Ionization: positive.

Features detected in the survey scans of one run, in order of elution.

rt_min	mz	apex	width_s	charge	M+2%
1.41	104.054	2.4e1	4	-	-
1.42	177.051	3.4e1	5	-	-
1.43	358.097	4.9e1	2	-	-
1.44	162.020	4.6e1	9	-	-
1.44	435.872	3.1e1	6	-	-
1.45	201.962	4.9e1	7	-	-
1.45	138.970	3.1e1	15	-	-
1.45	437.867	2.4e1	11	-	-
1.45	251.068	6.1e1	9	-	-
1.45	356.070	2.3e1	7	-	-
1.46	233.056	7.4e1	8	-	-
1.46	521.903	3.2e1	8	-	-
1.46	424.965	2.9e1	10	-	-
1.47	129.018	7.5e1	10	-	-
1.47	281.046	4.9e1	7	-	-
1.47	204.961	4.0e1	11	-	-
1.47	745.133	3.6e1	4	-	-
1.47	177.055	3.4e1	4	-	-
1.47	188.976	3.3e1	9	-	-
1.47	384.838	2.8e1	10	-	-
1.47	140.952	2.8e1	11	-	-
1.47	426.968	2.5e1	6	-	-
1.47	159.969	2.4e1	6	-	-
1.48	294.957	9.2e1	6	-	-
1.48	482.103	9.0e1	5	-	-
1.48	442.973	5.6e1	6	-	-
1.48	524.046	3.3e1	7	-	-
1.48	428.034	3.1e1	7	-	-
1.48	382.837	3.0e1	8	-	-
1.48	157.973	2.8e1	16	-	-
1.49	437.969	7.5e1	4	-	-
1.49	287.972	7.2e1	6	-	-
1.49	139.001	6.4e1	8	-	-
1.49	100.507	4.7e1	13	-	-
1.49	565.869	3.0e1	3	-	-
1.50	664.114	5.8e1	8	-	-
1.50	542.061	3.6e1	6	-	-
1.51	123.052	5.0e1	5	-	-
1.51	149.935	4.5e1	10	-	-
1.51	177.050	4.2e1	5	-	-
1.51	204.965	3.4e1	3	-	-
1.51	422.965	2.9e1	6	-	-
1.51	298.086	2.8e1	6	-	-
1.51	293.970	2.7e1	4	-	-
1.51	137.960	2.3e1	3	-	-
1.52	443.989	6.6e1	7	-	-
1.53	454.991	4.6e1	3	-	-
1.54	682.990	8.9e1	7	1	-
1.55	308.972	3.0e1	6	-	-
1.55	378.980	2.9e1	4	-	-
1.56	281.052	5.3e1	9	-	-
1.56	730.033	4.5e1	6	-	-
1.56	734.032	1.0e2	7	1	-
1.56	492.976	9.7e1	4	-	-
1.56	361.954	6.2e1	7	-	-
1.56	261.053	5.4e1	5	-	-
1.56	974.963	5.3e1	5	-	-
1.56	689.991	5.0e1	7	-	-
1.56	452.848	4.8e1	4	-	-
1.56	293.987	3.9e1	12	-	-
1.56	691.002	3.6e1	4	-	-
1.56	445.983	3.6e1	6	-	-
1.56	446.999	3.3e1	5	-	-
1.56	147.070	3.2e1	11	-	-
1.56	417.008	3.0e1	7	-	-
1.56	1059.898	2.7e1	5	1	-
1.56	496.448	2.6e1	5	-	-
1.56	189.040	2.6e1	6	-	-
1.56	813.880	2.4e1	5	-	-
1.57	953.005	8.6e1	5	-	-
1.57	297.079	7.6e1	25	-	-
1.57	467.964	6.2e1	6	-	-
1.57	145.048	5.5e1	10	-	-
1.57	331.918	5.0e1	8	-	-
1.57	499.962	5.0e1	8	-	-
1.57	640.038	4.8e1	3	-	-
1.57	258.981	4.4e1	12	-	-
1.57	380.080	4.2e1	3	-	-
1.57	454.846	3.8e1	4	-	-
1.57	949.034	3.7e1	4	-	-
1.57	229.965	3.6e1	5	-	-
1.57	409.007	3.6e1	8	-	-
1.57	720.018	3.3e1	5	-	-
1.57	407.014	3.2e1	6	-	-
1.57	643.018	3.0e1	7	-	-
1.57	424.973	2.8e1	7	-	-
1.57	408.009	2.7e1	4	-	-
1.58	948.052	8.5e1	5	-	-
1.58	532.971	7.1e1	7	-	-
1.58	438.052	6.6e1	5	-	-
1.58	954.992	6.2e1	5	-	-
1.58	397.045	6.2e1	5	-	-
1.58	700.011	6.1e1	7	-	-
1.58	463.967	5.8e1	7	-	-
1.58	1426.012	5.0e1	5	-	-
1.58	702.005	4.3e1	7	-	-
1.58	223.063	4.3e1	5	-	-
1.58	453.015	4.2e1	7	-	-
1.58	489.982	4.1e1	4	-	-
1.58	658.018	4.1e1	4	-	-
1.58	852.065	3.9e1	4	-	-
1.58	325.073	3.9e1	7	-	-
1.58	249.965	3.4e1	6	-	-
1.58	340.991	2.9e1	8	-	-
1.58	523.926	2.7e1	4	-	-
1.58	168.045	2.5e1	8	-	-
1.58	709.987	2.4e1	5	-	-
1.58	383.837	2.3e1	2	-	-
1.59	928.010	8.7e1	4	1	61
1.59	1425.983	6.8e1	6	1	-
1.59	689.004	6.7e1	9	-	-
1.59	853.056	6.6e1	4	-	-
1.59	935.009	6.1e1	6	-	-
1.59	132.047	6.0e1	6	-	-
1.59	460.022	5.6e1	6	-	-
1.59	513.963	5.4e1	8	-	-
1.59	1423.985	5.2e1	5	1	-
1.59	656.023	4.7e1	3	-	-
1.59	736.029	3.8e1	4	-	-
1.59	937.005	3.2e1	4	-	-
1.59	1055.908	3.1e1	5	-	-
1.59	333.916	2.8e1	8	-	-
1.59	768.964	2.4e1	3	-	-
1.60	253.961	8.7e1	8	-	-
1.60	637.026	6.1e1	3	-	-
1.60	465.970	5.7e1	6	-	-
1.60	950.032	5.7e1	3	-	-
1.60	706.009	5.6e1	7	-	-
1.60	464.967	5.4e1	4	-	-
1.60	398.047	5.2e1	7	-	-
1.60	708.003	4.3e1	4	-	-
1.60	128.050	4.1e1	6	-	-
1.60	639.862	4.1e1	6	-	-
1.60	407.006	3.9e1	4	-	-
1.60	129.035	3.7e1	4	-	-
1.60	114.035	3.6e1	7	-	-
1.60	477.001	3.4e1	5	-	-
1.60	746.925	3.2e1	5	-	-
1.60	741.927	3.0e1	5	-	-
1.60	967.958	2.7e1	4	-	-
1.61	292.988	1.0e2	5	-	-
1.61	130.048	8.2e1	13	-	-
1.61	184.016	5.2e1	7	-	-
1.61	498.972	4.5e1	8	-	-
1.61	127.038	3.4e1	8	-	-
1.62	380.074	3.9e1	3	-	-
1.62	418.009	3.1e1	3	-	-
1.62	316.950	2.3e1	6	-	-
1.62	700.021	4.6e1	3	-	-
1.63	233.970	4.7e1	4	-	-
1.63	451.851	3.4e1	13	-	-
1.63	396.985	2.6e1	3	-	-
1.64	185.969	4.7e1	3	-	-
1.64	451.842	3.8e1	4	-	-
1.65	224.970	8.1e1	13	-	-
1.66	171.970	5.1e1	11	-	-
1.66	117.960	3.9e1	5	-	-
1.67	257.969	7.1e1	3	-	-
1.67	263.015	5.8e1	8	-	-
1.67	383.835	3.1e1	2	-	-
1.67	144.957	2.3e1	6	-	-
1.67	229.969	6.0e1	11	-	-
1.67	281.049	5.9e1	9	-	-
1.67	454.842	4.9e1	10	-	-
1.67	306.954	3.2e1	5	-	-
1.67	458.849	3.0e1	8	-	-
1.68	233.965	5.9e1	7	-	-
1.68	455.847	4.1e1	10	-	-
1.68	217.954	4.0e1	8	-	-
1.68	322.968	3.7e1	3	-	-
1.68	225.974	3.2e1	3	-	-
1.68	117.019	2.5e1	10	-	-
1.69	452.843	6.3e1	6	-	-
1.69	285.933	2.5e1	2	-	-
1.69	282.054	2.3e1	5	-	-
1.70	231.974	8.8e1	14	-	-
1.70	261.057	7.2e1	4	-	-
1.70	450.844	6.0e1	11	-	-
1.70	216.958	4.1e1	13	-	-
1.70	256.124	3.7e1	3	-	-
1.71	255.989	8.6e1	12	-	-
1.71	149.932	4.4e1	18	-	-
1.71	223.062	3.9e1	8	-	-
1.71	386.836	3.3e1	4	-	-
1.71	385.839	3.1e1	6	-	-
1.72	185.971	8.9e1	7	-	-
1.72	380.835	2.9e1	10	-	-
1.72	341.811	2.3e1	4	-	-
1.73	177.051	3.4e1	10	-	-
1.73	226.971	3.1e1	11	-	-
1.73	212.972	2.4e1	3	-	-
1.73	125.966	4.5e1	10	-	-
1.75	227.980	3.5e1	6	-	-
1.75	102.128	2.7e1	5	-	-
1.76	182.961	7.9e1	12	-	-
1.76	144.963	3.3e1	7	-	-
1.77	270.093	4.9e1	4	-	-
1.77	124.039	3.6e1	3	-	-
1.78	380.840	3.7e1	6	-	-
1.78	287.961	5.2e1	7	-	-
1.80	418.856	5.6e1	7	-	-
1.80	199.938	4.5e1	5	-	-
1.80	454.851	3.2e1	6	-	-
1.80	457.860	2.5e1	4	-	-
1.81	413.013	6.7e1	6	-	-
1.81	415.847	2.3e1	6	-	-
1.82	218.962	9.2e1	8	-	-
1.82	305.990	7.3e1	4	-	-
1.82	281.047	4.6e1	17	-	-
1.82	223.059	2.8e1	6	-	-
1.83	136.073	4.5e1	5	-	-
1.83	307.979	4.0e1	5	-	-
1.83	456.863	3.1e1	6	-	-
1.84	216.983	8.6e1	5	-	-
1.84	308.083	6.5e1	7	-	-
1.84	417.849	4.7e1	7	-	-
1.84	139.983	4.6e1	4	-	-
1.84	419.853	4.2e1	3	-	-
1.84	613.152	4.1e1	3	-	-
1.84	174.983	3.1e1	4	-	-
1.84	286.974	2.6e1	5	-	-
1.84	346.928	2.5e1	3	-	-
1.84	188.981	2.5e1	6	-	-
1.84	294.970	8.6e1	5	1	-
1.84	420.856	6.1e1	4	-	-
1.84	220.957	5.8e1	7	-	-
1.84	366.975	5.8e1	7	-	-
1.84	484.112	5.2e1	2	-	-
1.84	136.076	5.1e1	5	-	-
1.84	226.987	4.9e1	6	-	-
1.84	422.847	4.3e1	5	-	-
1.84	455.869	3.7e1	5	-	-
1.84	581.929	3.0e1	3	-	-
1.85	285.975	8.2e1	7	-	-
1.85	189.954	7.2e1	8	1	-
1.85	219.970	7.1e1	7	-	-
1.85	257.002	6.5e1	5	-	-
1.85	414.850	4.5e1	6	-	-
1.85	175.983	3.5e1	2	-	-
1.85	177.053	3.4e1	11	-	-
1.85	149.023	3.3e1	44	-	-
1.85	241.154	2.9e1	6	-	-
1.85	145.990	2.6e1	3	-	-
1.85	664.767	2.3e1	3	-	-
1.86	143.996	4.9e1	3	-	-
1.86	385.831	2.4e1	4	-	-
1.88	119.957	2.5e1	6	-	-
1.91	182.964	6.9e1	5	-	-
1.91	386.836	3.3e1	4	-	-
1.92	268.100	5.9e1	3	-	-
1.92	241.151	3.5e1	7	-	-
1.93	185.987	2.8e1	4	-	-
1.93	116.952	2.8e1	9	-	-
1.94	121.064	9.2e1	6	1	-
1.95	154.965	7.1e1	22	-	-
1.95	265.979	3.7e1	6	-	-
1.95	223.984	2.3e1	6	-	-
1.95	192.050	9.3e1	3	-	-
1.95	428.030	7.9e1	3	-	-
1.95	425.022	7.6e1	2	-	-
1.95	505.986	7.5e1	3	-	-
1.95	380.839	5.7e1	6	-	-
1.95	511.981	4.2e1	2	-	-
1.95	126.966	2.5e1	13	-	-
1.96	210.060	9.8e1	3	-	-
1.96	160.079	8.1e1	3	-	-
1.96	128.952	6.2e1	10	-	-
1.98	381.842	3.1e1	4	-	-
2.00	284.096	3.5e1	4	-	-
2.02	147.940	6.5e1	5	-	-
2.02	137.962	4.2e1	4	-	-
2.02	144.962	2.3e1	6	-	-
2.03	182.960	8.4e1	7	-	-
2.03	119.960	3.2e1	12	-	-
2.04	187.977	2.4e1	5	-	-
2.06	139.987	9.9e1	45	-	-
2.06	140.952	6.9e1	14	-	-
2.06	116.956	3.7e1	12	-	-
2.06	378.837	2.9e1	6	-	-
2.06	135.967	2.4e1	6	-	-
2.07	177.054	3.3e1	4	-	-
2.07	100.956	2.8e1	6	-	-
2.07	161.970	2.4e1	8	-	-
2.08	382.833	5.4e1	6	-	-
2.08	385.841	3.1e1	3	-	-
2.09	195.068	3.0e1	5	-	-
2.10	195.063	3.2e1	4	-	-
2.12	180.087	9.2e1	4	-	-
2.12	342.137	7.5e1	5	-	-
2.12	125.963	5.2e1	13	-	-
2.12	149.933	5.1e1	17	-	-
2.13	124.039	4.8e1	4	-	-
2.13	384.838	4.6e1	28	-	-
2.13	386.843	3.4e1	8	-	-
2.13	377.836	2.4e1	12	-	-
2.14	128.951	6.6e1	76	-	-
2.14	142.991	6.1e1	26	-	-
2.14	126.969	3.2e1	10	-	-
2.14	108.960	2.7e1	8	-	-
2.14	155.968	2.3e1	10	-	-
2.15	243.932	7.3e1	5	-	-
2.15	385.833	3.3e1	9	-	-
2.15	267.897	2.4e1	7	-	-
2.15	341.812	2.3e1	5	-	-
2.16	379.839	3.2e1	11	-	-
2.17	182.963	6.3e1	5	-	-
2.17	112.015	4.9e1	6	-	-
2.17	144.966	2.4e1	5	-	-
2.17	114.958	6.9e1	13	-	-
2.17	149.931	5.1e1	7	-	-
2.17	133.975	4.6e1	30	-	-
2.17	149.022	3.0e1	11	-	-
2.18	386.834	3.9e1	7	-	-
2.18	381.836	3.4e1	10	-	-
2.19	297.080	5.6e1	41	-	-
2.20	254.160	7.2e1	4	-	-
2.20	281.049	3.8e1	6	-	-
2.20	185.984	3.5e1	11	-	-
2.20	223.987	2.7e1	3	-	-
2.20	103.963	2.3e1	16	-	-
2.22	323.059	7.1e1	5	1	-
2.24	119.960	2.8e1	6	-	-
2.25	159.964	2.8e1	6	-	-
2.25	178.124	2.4e1	3	-	-
2.25	378.839	2.3e1	3	-	-
2.26	381.841	2.5e1	5	-	-
2.27	286.136	6.7e1	6	-	-
2.28	403.010	3.1e1	4	-	-
2.29	439.059	7.5e1	4	-	-
2.30	147.935	7.2e1	5	-	-
2.30	380.835	4.7e1	6	-	-
2.30	393.044	4.1e1	4	-	-
2.30	229.992	2.9e1	3	-	-
2.30	395.034	2.6e1	5	-	-
2.31	138.981	9.4e1	6	-	-
2.31	140.952	7.0e1	27	-	-
2.31	262.988	4.7e1	7	-	-
2.31	182.012	2.6e1	5	-	-
2.31	156.966	2.2e1	14	-	-
2.32	101.042	4.5e1	4	-	-
2.32	132.009	4.1e1	4	-	-
2.32	410.027	3.0e1	5	-	-
2.33	129.036	8.1e1	6	-	-
2.33	131.010	7.9e1	5	-	-
2.33	168.044	7.7e1	6	-	-
2.33	180.017	7.0e1	4	-	-
2.33	184.016	6.1e1	6	-	-
2.33	174.018	5.7e1	4	-	-
2.33	290.985	5.4e1	6	-	-
2.33	147.063	4.6e1	6	-	-
2.33	209.041	4.5e1	4	-	-
2.33	166.001	3.6e1	6	-	-
2.33	258.994	2.5e1	4	-	-
2.33	180.066	2.3e1	4	-	-
2.33	371.117	2.3e1	3	-	-
2.33	100.961	4.4e1	8	-	-
2.33	148.059	4.1e1	6	-	-
2.33	522.001	3.8e1	5	-	-
2.33	523.998	3.5e1	3	-	-
2.33	122.005	3.1e1	6	-	-
2.34	119.957	2.3e1	4	-	-
2.35	142.990	5.4e1	19	-	-
2.35	164.069	3.1e1	4	-	-
2.36	192.998	3.8e1	4	-	-
2.36	281.048	3.1e1	5	-	-
2.37	267.887	2.3e1	4	-	-
2.38	149.932	4.8e1	6	-	-
2.38	201.976	2.3e1	12	-	-
2.38	114.960	5.6e1	2	-	-
2.38	125.965	5.4e1	26	-	-
2.39	177.056	3.5e1	5	-	-
2.39	126.968	3.2e1	14	-	-
2.40	223.985	2.4e1	6	-	-
2.42	140.949	6.4e1	6	-	-
2.42	178.990	4.2e1	37	-	-
2.42	381.832	3.1e1	3	-	-
2.42	281.053	2.9e1	7	-	-
2.42	159.963	2.4e1	4	-	-
2.44	524.977	8.0e1	4	-	-
2.44	266.149	2.3e1	4	-	-
2.44	384.838	4.7e1	13	-	-
2.44	320.001	3.5e1	4	-	-
2.44	532.956	3.0e1	7	-	-
2.44	236.942	2.5e1	5	-	-
2.44	401.096	2.5e1	3	-	-
2.45	177.053	4.4e1	26	-	-
2.46	186.955	6.7e1	5	-	-
2.46	160.040	2.3e1	5	-	-
2.47	386.834	4.4e1	15	-	-
2.47	378.832	2.5e1	4	-	-
2.49	382.836	5.0e1	8	-	-
2.49	149.058	2.3e1	2	-	-
2.49	523.971	6.0e1	6	-	-
2.49	131.048	5.0e1	3	-	-
2.49	236.128	2.6e1	4	-	-
2.50	519.971	6.5e1	5	-	-
2.50	423.021	3.9e1	5	-	-
2.50	401.092	3.5e1	3	-	-
2.50	205.041	3.0e1	5	-	-
2.50	100.959	2.8e1	7	-	-
